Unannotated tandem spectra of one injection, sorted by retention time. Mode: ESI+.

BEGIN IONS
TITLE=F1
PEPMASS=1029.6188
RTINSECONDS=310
645.3075 100
646.3079 59
531.2267 30
615.2943 17
647.3175 14
616.2886 10
786.1854 10
531.2773 10
808.8828 10
806.2702 9
411.9620 9
478.1178 9
618.8157 9
858.2277 9
545.2765 8
1027.5974 8
398.1053 8
513.3487 8
534.2189 8
559.2341 8
732.6690 8
540.3705 8
547.2784 8
705.9598 8
407.2769 8
700.0204 8
293.0615 8
351.1884 8
END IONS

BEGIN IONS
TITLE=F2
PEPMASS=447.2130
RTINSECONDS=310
135.0430 100
292.1924 74
152.0720 71
411.2316 71
254.0798 64
412.2399 61
153.0708 56
232.0938 50
293.1938 47
389.2366 46
234.1454 38
124.0739 37
166.0964 31
279.0788 31
255.0778 30
109.0587 30
153.0472 29
364.2602 29
211.0866 28
399.2275 28
445.3190 28
243.9415 28
266.1996 28
315.1772 28
161.1141 27
272.0977 27
398.2171 27
179.1022 26
END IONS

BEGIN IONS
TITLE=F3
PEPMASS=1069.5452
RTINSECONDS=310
447.2015 100
645.3081 65
449.1990 30
448.2086 26
646.3079 24
450.2047 9
647.3065 6
545.2853 5
411.2212 4
546.2953 4
END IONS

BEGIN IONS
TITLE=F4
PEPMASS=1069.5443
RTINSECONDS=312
447.2008 100
645.3064 71
646.3143 25
448.2046 25
449.2006 23
647.3096 14
450.2038 12
545.2888 10
292.1893 5
411.2184 5
531.2346 5
412.2350 4
END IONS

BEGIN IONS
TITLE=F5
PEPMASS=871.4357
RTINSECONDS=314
447.2019 100
449.1996 29
448.2047 27
411.2238 12
292.1909 7
450.2057 5
END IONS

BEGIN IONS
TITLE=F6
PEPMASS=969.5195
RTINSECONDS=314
545.2813 100
546.2819 36
447.2064 27
449.2069 14
448.2023 11
450.1945 10
547.2861 8
539.3585 7
544.2532 6
217.0981 5
430.0567 5
292.2313 5
318.2093 5
437.1404 5
325.1698 4
413.2392 4
582.1838 4
225.1077 4
499.1775 4
540.3616 4
375.0728 4
END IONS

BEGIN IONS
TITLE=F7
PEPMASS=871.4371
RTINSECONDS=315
447.2022 100
449.2013 33
448.2033 31
411.2289 14
450.2054 9
292.1918 5
END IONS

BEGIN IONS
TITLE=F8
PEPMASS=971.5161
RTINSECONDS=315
545.2813 100
447.1971 32
546.2854 22
547.2848 15
449.2007 11
450.2043 11
411.2479 8
213.1291 8
412.9764 8
545.4049 7
447.4790 7
294.2003 7
163.1023 7
319.2357 6
451.1942 6
461.2479 6
232.0980 6
448.2030 6
553.2570 6
547.3556 6
607.2458 6
661.2488 6
353.1786 6
747.2865 6
369.2432 5
445.2346 5
541.3703 5
566.2523 5
END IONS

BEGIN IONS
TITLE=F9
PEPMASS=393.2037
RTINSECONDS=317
156.0211 100
253.0743 63
296.1414 28
158.0183 25
157.0245 20
254.0747 13
255.0683 12
298.1360 10
297.1475 9
120.0451 8
159.0286 5
98.0636 5
270.1544 4
END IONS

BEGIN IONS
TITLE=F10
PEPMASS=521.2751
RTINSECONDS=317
227.1836 100
267.1313 98
519.3484 95
211.0803 93
499.2078 90
316.1528 86
271.1555 83
410.9971 83
301.2170 81
365.2319 81
158.9895 79
173.1300 79
315.1358 78
434.2545 78
331.1815 76
266.1177 74
318.1662 74
325.1594 74
135.1136 72
168.1010 72
419.1682 72
237.1775 71
276.2074 71
134.1005 69
365.1559 69
464.3199 69
519.3153 69
178.9793 67
END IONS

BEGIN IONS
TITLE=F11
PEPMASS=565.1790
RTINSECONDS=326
246.1124 100
318.1916 29
270.1800 20
158.9621 20
334.2031 18
274.1320 17
563.3017 17
119.0889 17
306.1079 14
422.0738 14
214.1147 13
161.0919 13
331.1530 13
423.1331 13
127.0314 12
212.0963 12
251.2064 12
419.2462 12
500.1068 12
181.9461 12
443.2008 12
173.0046 12
185.1318 12
509.2823 12
216.9155 12
400.2439 12
430.0484 12
500.1647 12
END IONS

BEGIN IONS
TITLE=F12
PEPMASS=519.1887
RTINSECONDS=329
517.2471 100
471.1820 94
363.1932 90
192.1040 85
170.1276 82
249.1469 81
447.8488 81
145.1278 78
291.1844 78
374.2290 78
458.5254 78
473.1540 76
228.1292 75
281.1425 73
403.1941 73
472.1852 73
305.1268 72
309.8818 72
221.0781 70
291.0962 70
378.1842 70
415.9162 70
439.2055 70
500.4578 70
310.1830 69
231.0653 67
283.1642 67
402.6510 67
END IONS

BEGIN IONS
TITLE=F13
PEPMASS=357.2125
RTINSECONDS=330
191.0674 100
354.9191 11
189.1568 11
147.0996 9
299.6783 8
337.1724 8
190.0954 8
186.1102 8
214.1176 8
229.0980 8
178.1501 7
257.0129 7
342.2022 7
131.0835 7
195.0658 7
255.1283 7
267.1576 7
339.1996 7
121.0253 7
164.9265 7
231.1071 7
271.1263 7
311.1686 7
339.0482 7
232.1054 7
335.2091 7
205.0772 7
218.1243 7
END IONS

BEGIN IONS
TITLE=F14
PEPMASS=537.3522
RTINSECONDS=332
323.1480 100
153.0524 56
324.1518 37
535.3075 26
500.6764 20
232.0948 19
325.1536 18
386.0087 17
305.2140 17
246.1554 16
422.7198 16
150.9538 16
424.2222 16
247.1365 15
253.2632 15
170.9617 15
342.1617 14
508.7301 14
216.1163 14
402.1964 14
485.0289 14
534.5732 14
226.1086 13
198.9584 13
193.0925 13
521.3036 13
364.1799 13
380.2068 13
END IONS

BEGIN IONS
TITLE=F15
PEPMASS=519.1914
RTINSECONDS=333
246.1284 100
263.1616 86
355.1554 82
386.2356 80
517.2682 77
439.1894 75
198.1931 73
159.1202 69
175.0980 68
352.2072 67
315.1964 64
407.2113 64
163.1481 63
197.1874 62
270.0988 62
371.1762 62
248.0851 60
317.1212 57
481.1812 57
266.2123 56
165.0594 55
138.0409 54
149.0630 54
162.1281 54
207.2139 54
387.2410 54
153.0890 52
171.0985 52
END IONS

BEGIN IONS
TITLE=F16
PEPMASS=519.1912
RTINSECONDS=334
517.2715 100
263.1557 93
220.1098 58
197.1885 52
198.1978 43
153.0870 43
283.1546 43
183.0804 38
385.2234 36
247.1357 32
439.1966 32
114.0615 30
125.0955 30
177.0791 30
179.1794 30
246.1387 30
171.0998 29
201.0461 27
317.1527 27
161.1393 27
244.1154 27
302.1703 27
317.1193 26
456.8747 26
498.5023 26
216.1019 26
241.1220 26
287.1861 26
END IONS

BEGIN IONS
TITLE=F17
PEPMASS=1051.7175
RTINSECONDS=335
537.3364 100
538.3410 29
323.1482 19
539.3495 5
END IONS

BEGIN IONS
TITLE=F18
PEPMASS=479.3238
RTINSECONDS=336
248.1675 100
266.1763 45
366.2288 29
451.3234 21
249.1647 20
238.1835 14
220.1704 14
367.2271 12
267.1885 11
477.2636 11
186.1475 9
452.3148 9
348.2154 8
304.2379 8
133.1093 8
372.7066 8
465.1393 8
263.1340 8
476.2645 7
138.8577 7
193.0896 7
340.1038 7
341.1143 7
324.1415 7
327.2324 7
366.0347 7
199.0789 7
111.0474 7
END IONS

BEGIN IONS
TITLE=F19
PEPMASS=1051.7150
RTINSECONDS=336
537.3406 100
323.1483 63
538.3465 38
324.1474 20
539.3431 12
627.2720 6
538.4143 5
325.1586 4
516.3548 4
END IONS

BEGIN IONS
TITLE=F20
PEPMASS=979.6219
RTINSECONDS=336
501.2923 100
502.2946 34
503.3040 10
537.3479 7
331.9895 5
590.3383 5
END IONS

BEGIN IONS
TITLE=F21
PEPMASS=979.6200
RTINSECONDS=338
501.2907 100
502.2962 48
503.3104 12
323.1427 10
537.3404 8
506.3032 7
519.1895 6
236.1367 6
500.1902 4
476.9649 4
629.2958 4
754.4477 4
380.2098 4
977.5034 4
END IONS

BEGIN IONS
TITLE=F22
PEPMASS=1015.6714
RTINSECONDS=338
537.3354 100
323.1462 54
538.3431 32
324.1505 14
519.1938 7
519.1741 6
501.2915 6
226.9765 6
539.3466 6
540.3550 6
502.2899 6
153.0570 5
326.1572 4
323.1915 4
464.3067 4
965.2688 4
506.3194 4
294.9337 4
357.1218 4
END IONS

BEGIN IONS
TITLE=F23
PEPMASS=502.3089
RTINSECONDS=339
270.1470 100
500.1985 72
175.0730 66
388.2086 49
499.1942 49
385.2434 42
389.2174 34
263.1663 30
316.1453 30
138.0358 29
197.1868 29
386.2277 29
140.0324 28
248.1590 27
247.1421 26
288.1584 25
204.1749 23
264.1580 22
254.1359 22
236.1270 21
246.1230 20
396.1703 20
221.1703 18
224.1979 18
125.0288 17
192.0874 17
321.2360 17
169.0033 17
END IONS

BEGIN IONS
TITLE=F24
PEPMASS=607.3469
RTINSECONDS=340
423.2259 100
134.0978 48
424.2275 31
234.1512 18
425.2336 15
120.0796 12
135.0976 11
323.1537 9
154.0417 9
235.1605 8
210.1564 7
265.1094 7
537.3725 7
119.0634 7
337.2188 6
169.1119 6
174.1183 6
305.1129 6
605.2818 6
263.1404 6
274.1909 6
419.2212 6
245.1262 6
350.1748 6
390.0918 6
133.0863 6
409.2115 6
424.1018 6
END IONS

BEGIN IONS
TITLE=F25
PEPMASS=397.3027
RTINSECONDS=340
323.2177 100
282.2169 83
379.2816 72
324.2192 72
281.2044 66
299.1651 61
311.2188 40
394.2325 38
317.6591 35
234.0476 33
310.1691 32
136.0890 31
395.2681 31
199.0709 30
321.2005 30
265.2003 30
271.1622 29
294.2239 29
295.1904 29
183.1043 28
197.1468 27
261.1563 27
241.0043 26
335.2526 26
140.0417 26
157.0689 26
197.1105 26
357.1524 26
END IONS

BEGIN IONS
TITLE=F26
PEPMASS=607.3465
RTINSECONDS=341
423.2256 100
424.2291 49
134.0979 45
234.1495 20
425.2319 19
120.0814 12
121.0848 9
605.3339 8
347.2086 6
324.1738 6
346.1877 6
605.1429 6
537.3354 6
232.0310 6
276.1579 6
319.2354 5
224.1652 5
417.2021 5
155.1252 5
423.3168 5
315.1607 5
540.6755 5
191.0714 4
261.1660 4
165.0439 4
263.0954 4
264.9444 4
418.6798 4
END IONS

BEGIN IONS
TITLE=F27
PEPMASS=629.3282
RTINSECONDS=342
515.2460 100
368.1779 89
265.1807 78
184.0800 77
299.2064 73
211.0658 71
327.1822 70
333.1939 70
373.2174 70
325.9240 69
352.3074 69
627.2369 67
389.2435 66
217.1086 64
318.2159 64
233.0836 63
294.2135 60
135.0026 59
143.0880 59
244.1149 59
491.1949 59
223.0763 58
226.9857 58
453.8173 58
217.1819 56
262.1055 56
517.2591 56
544.2358 56
END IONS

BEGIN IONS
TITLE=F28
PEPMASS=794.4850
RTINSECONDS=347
722.4084 100
723.4245 46
695.3851 43
723.4335 40
413.0607 34
191.1951 34
723.3999 33
125.1213 32
511.3309 32
351.2068 31
426.1662 31
625.3867 30
132.0418 29
483.1768 28
283.1608 28
774.5641 27
232.1431 27
725.2078 27
749.3533 26
284.2230 26
636.1622 26
347.1918 24
387.2444 24
400.2474 24
600.5715 24
252.0645 24
295.1424 24
568.7347 24
END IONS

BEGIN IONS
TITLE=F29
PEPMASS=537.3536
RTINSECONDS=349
323.1478 100
153.0519 16
324.1507 14
193.0827 5
325.1529 4
END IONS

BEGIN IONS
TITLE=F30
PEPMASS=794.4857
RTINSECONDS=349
722.4128 100
723.4103 72
543.3167 41
695.3875 37
625.3416 35
367.2151 29
766.4653 28
724.4225 26
362.1487 26
206.0817 25
722.2971 25
738.4117 25
424.2806 24
724.4378 24
326.1011 24
439.2736 23
580.3768 23
582.1610 23
456.1528 23
494.2569 22
699.7276 22
164.0517 22
678.4264 22
779.2247 21
678.4782 21
244.1034 20
321.9756 20
705.2589 20
END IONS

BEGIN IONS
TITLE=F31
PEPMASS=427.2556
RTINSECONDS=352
367.2265 100
368.2355 36
369.2293 31
309.2189 17
307.2036 14
370.2417 13
415.2362 12
405.7213 12
158.0254 11
241.1157 11
205.0516 10
173.1407 10
291.0761 10
109.1092 10
367.1511 10
342.1434 10
158.1079 10
232.1312 10
380.1835 10
414.7305 10
287.1387 9
141.1293 9
404.8020 9
215.1056 9
305.0576 9
245.1172 8
113.0164 8
319.2214 8
END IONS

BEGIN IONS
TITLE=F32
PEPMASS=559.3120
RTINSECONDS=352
557.1987 100
293.1520 81
278.1070 66
138.0377 60
338.1111 45
293.0888 36
210.0730 34
204.1006 32
556.2712 32
356.0144 31
406.0719 31
353.1898 31
157.0191 30
290.1062 30
405.7512 30
441.2387 28
517.1376 28
244.1159 28
505.2451 28
184.9153 27
237.0369 27
243.1496 27
356.8981 27
556.3730 27
166.0577 26
234.1208 26
294.1601 26
109.1043 25
END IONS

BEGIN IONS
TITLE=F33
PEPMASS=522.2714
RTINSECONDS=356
486.2966 100
487.2965 49
214.9827 47
161.0909 44
441.6936 40
241.9254 39
507.5096 38
195.0989 36
327.1534 34
360.1511 34
248.1442 33
383.1055 33
408.2148 33
136.0842 31
231.1044 31
209.0733 30
138.0360 29
411.2713 29
507.9578 29
163.1147 28
201.0485 28
237.0977 28
280.1558 28
351.1768 28
477.2911 28
481.3111 28
208.0907 28
249.1104 28
END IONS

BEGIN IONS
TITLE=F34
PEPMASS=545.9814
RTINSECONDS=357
143.0641 100
112.0219 59
189.9786 46
543.9796 41
187.9798 38
403.9103 29
543.2272 18
144.0677 17
405.9057 16
155.0063 15
152.0050 13
509.9917 13
375.9089 13
377.9027 13
543.1767 11
252.1879 9
303.1114 9
407.2713 9
401.8991 8
497.8935 8
265.1518 8
376.9977 8
172.9619 8
261.1790 8
275.9168 8
507.3802 8
434.9482 7
203.1416 7
END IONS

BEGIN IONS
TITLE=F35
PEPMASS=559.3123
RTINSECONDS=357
445.2286 100
557.3328 70
279.1322 69
197.0938 55
178.0545 42
344.2366 41
291.1144 39
493.7295 37
539.3444 35
186.1346 34
314.0917 34
191.0687 33
105.0693 33
337.1825 33
246.0461 32
378.2077 32
140.1219 31
517.2053 31
545.2651 31
190.0803 31
199.0762 31
195.0742 30
248.0568 30
517.3004 30
294.2309 29
336.1750 29
537.6732 29
557.1942 29
END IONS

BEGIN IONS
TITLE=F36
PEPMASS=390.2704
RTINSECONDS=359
167.0329 100
387.2629 97
372.2384 95
166.0815 71
300.9436 66
370.1686 61
298.0206 57
388.2424 56
217.7924 55
167.0899 51
309.2765 51
331.1819 50
114.9491 49
149.0319 49
149.1091 47
210.1018 47
133.0874 46
231.1169 44
311.1826 44
325.2315 44
143.0882 42
222.1154 42
337.9099 42
351.1288 42
386.0282 42
163.9953 41
230.1138 41
275.1045 41
END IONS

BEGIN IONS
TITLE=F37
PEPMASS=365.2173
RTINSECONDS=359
350.2690 100
142.0872 41
144.1016 21
363.2548 12
351.2769 11
133.0589 11
363.1805 10
114.0557 10
225.1285 10
199.1155 9
250.1102 9
152.0778 8
283.2448 8
107.0485 8
123.0759 8
261.0954 8
143.0787 8
349.2228 8
271.2213 7
151.0749 7
162.1053 7
179.1835 7
125.0547 7
248.2323 7
158.9646 7
135.1207 7
265.1972 7
346.6622 7
END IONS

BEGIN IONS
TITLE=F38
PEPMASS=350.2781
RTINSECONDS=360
142.0883 100
207.1747 52
144.0978 51
190.1790 38
98.1026 35
165.1337 33
303.1049 32
291.2393 31
147.1215 30
165.0701 30
191.1790 30
230.9509 29
348.2593 29
329.6526 28
145.1039 28
331.2728 28
182.9997 27
204.9293 27
167.0052 26
107.0919 25
206.1644 25
268.1604 25
310.1522 25
322.2181 25
208.1860 24
242.0529 24
132.0924 23
269.2137 23
END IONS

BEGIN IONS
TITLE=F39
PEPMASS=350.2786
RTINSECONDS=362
142.0867 100
276.2311 46
207.1745 36
144.1029 28
179.1786 23
143.0913 22
114.0535 18
331.2573 15
131.0492 13
268.1273 13
244.0280 12
145.1078 12
257.1435 11
234.1480 11
285.2268 11
348.1935 11
261.1306 11
159.1175 11
105.0693 10
181.0721 10
157.1037 10
229.1008 10
240.1834 10
135.1179 10
137.1330 10
189.1646 10
203.0848 10
293.1635 10
END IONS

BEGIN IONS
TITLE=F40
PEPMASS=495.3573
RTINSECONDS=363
153.0924 100
390.2688 88
366.1864 75
415.1870 73
249.1433 70
360.0942 70
407.6680 70
411.2427 70
149.1355 69
348.2858 68
130.1519 65
146.9956 65
304.1264 64
288.9308 63
302.0967 63
362.7352 63
129.1023 62
429.1567 62
468.2588 62
493.3253 62
182.0530 60
246.1405 60
350.2728 60
443.2625 60
485.7203 60
205.1195 59
212.1277 58
380.1477 58
END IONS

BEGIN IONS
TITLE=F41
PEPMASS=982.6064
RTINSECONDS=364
615.3117 100
390.2624 65
616.3146 53
597.3076 21
506.2685 13
391.2723 10
598.3068 9
976.8118 9
437.2656 9
197.1297 8
343.9111 8
345.1408 8
980.4962 8
614.2127 8
507.9843 8
618.2900 8
685.0773 8
669.3289 7
177.0865 7
221.1607 7
267.1050 7
430.9431 7
565.2712 7
289.0255 7
355.2295 7
392.2593 7
567.1268 7
619.1956 7
END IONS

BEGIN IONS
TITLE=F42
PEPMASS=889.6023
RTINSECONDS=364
406.1843 100
522.3005 94
523.3080 34
407.1874 25
390.2578 18
524.3052 13
522.2401 12
521.1338 10
505.2894 9
376.1779 8
504.3075 8
506.1968 8
321.1437 8
322.1669 8
526.2391 7
506.2526 7
391.2671 7
253.0981 7
353.1474 7
268.8506 6
264.1175 6
176.0793 6
244.2639 6
266.1331 6
523.1526 6
231.1103 6
225.0593 5
238.1249 5
END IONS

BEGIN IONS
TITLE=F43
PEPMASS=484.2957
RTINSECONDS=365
248.1478 100
249.1539 57
434.2438 44
452.2545 41
211.0841 37
435.2484 28
453.2517 21
256.1110 21
454.2502 20
436.2279 19
437.2392 19
250.1442 17
158.0716 16
466.2683 16
435.2031 15
178.1314 15
258.1028 13
467.2631 13
220.1013 12
188.1030 12
270.0887 12
146.9958 11
140.0299 10
142.0832 10
253.1142 10
138.0352 10
252.1488 10
125.0257 10
END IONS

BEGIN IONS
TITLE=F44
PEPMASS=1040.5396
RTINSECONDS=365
390.2611 100
391.2637 25
392.2676 11
611.2298 11
668.3193 11
674.2276 9
677.2802 8
671.3058 8
671.2333 7
669.3202 6
673.2283 6
672.2544 5
633.3454 5
612.2450 5
670.3093 4
166.0832 4
628.2539 4
678.2918 4
END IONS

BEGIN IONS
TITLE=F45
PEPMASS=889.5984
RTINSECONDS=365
522.3032 100
406.1831 90
523.3028 30
407.1841 17
524.3035 15
521.1396 12
390.2626 10
523.1282 10
321.1559 9
522.2518 9
264.1223 8
524.2498 8
223.0907 7
350.1555 7
504.3073 6
257.0860 6
222.1136 6
507.2723 6
566.3651 5
522.1183 5
392.2796 5
385.1411 5
495.3440 5
570.3776 5
227.0907 5
335.1214 5
389.1926 5
169.0793 5
END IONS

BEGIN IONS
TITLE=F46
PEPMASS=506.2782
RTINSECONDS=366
470.2859 100
364.1627 40
504.2395 32
371.2381 28
471.2910 28
503.2395 25
504.2994 21
303.2012 14
366.1611 14
445.2171 14
403.2220 14
482.3726 12
411.6750 11
214.1203 11
165.0891 11
345.2238 11
135.0766 10
392.2835 10
422.1632 10
340.2174 10
344.2210 10
197.0937 10
338.2351 10
162.0849 9
296.0489 9
328.2015 9
364.2593 9
244.0932 9
END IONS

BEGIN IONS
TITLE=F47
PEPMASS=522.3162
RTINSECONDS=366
406.1817 100
266.1406 28
407.1846 18
223.0951 17
390.2645 15
353.1557 11
409.1892 11
520.2912 9
504.2789 8
231.1741 8
183.1339 8
122.0648 7
488.3073 7
505.3131 7
169.0924 7
145.1016 7
177.1593 6
153.1295 6
241.1062 6
273.1707 6
278.0461 6
278.0985 6
204.0498 6
519.2130 6
121.0952 6
135.1159 6
267.9123 6
353.2791 6
END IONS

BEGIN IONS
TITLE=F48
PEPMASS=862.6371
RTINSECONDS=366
495.3430 100
496.3483 30
390.2633 14
497.3627 13
470.2794 8
506.2894 6
493.3240 6
494.3486 5
508.2526 5
391.2593 4
260.1221 4
226.9618 4
859.4197 4
END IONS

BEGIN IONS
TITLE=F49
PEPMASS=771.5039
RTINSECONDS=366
390.2624 100
406.1822 100
407.2231 91
405.1995 85
402.2679 72
278.1118 71
234.0718 68
429.2909 68
389.1925 64
117.0907 61
212.0816 60
588.6669 60
439.2930 59
298.9106 57
211.0890 56
437.0650 55
529.2365 55
648.8091 55
435.2065 54
180.0990 52
187.1428 52
701.3494 52
341.1758 51
389.1572 51
683.4390 51
210.0555 48
279.0748 48
336.8755 47
END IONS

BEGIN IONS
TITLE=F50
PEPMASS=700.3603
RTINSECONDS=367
390.2613 100
391.1849 33
405.2169 28
616.2483 27
617.2597 27
587.2744 26
628.3218 22
574.2066 21
133.1046 20
392.2656 20
276.0950 20
698.3892 20
329.1552 20
339.0992 20
298.1578 19
175.1120 19
355.1945 19
393.0680 19
439.1905 19
517.3135 19
683.3623 19
221.1521 18
664.3195 18
377.2755 18
391.2641 18
552.2577 18
637.2817 17
155.1078 17
END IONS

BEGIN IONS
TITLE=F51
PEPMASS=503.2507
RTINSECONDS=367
470.2860 100
364.1693 46
471.2891 39
451.2378 28
466.3091 25
312.1997 21
449.2392 19
501.3596 17
163.1097 16
501.2819 16
164.0809 16
421.3828 16
450.2288 15
369.1967 15
199.1013 14
167.1411 14
341.2310 14
372.2431 14
473.4050 14
236.0850 14
173.0960 14
314.0526 14
488.8609 14
242.1423 13
442.1831 13
232.1188 13
355.1887 13
371.2486 13
END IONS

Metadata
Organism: Cyanobacteria
MS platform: maXis
Preparation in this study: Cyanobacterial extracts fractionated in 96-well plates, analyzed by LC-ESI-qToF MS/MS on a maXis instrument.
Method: LC-ESI-qToF MS/MS, maXis
Data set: Cyanobacteria
Accession: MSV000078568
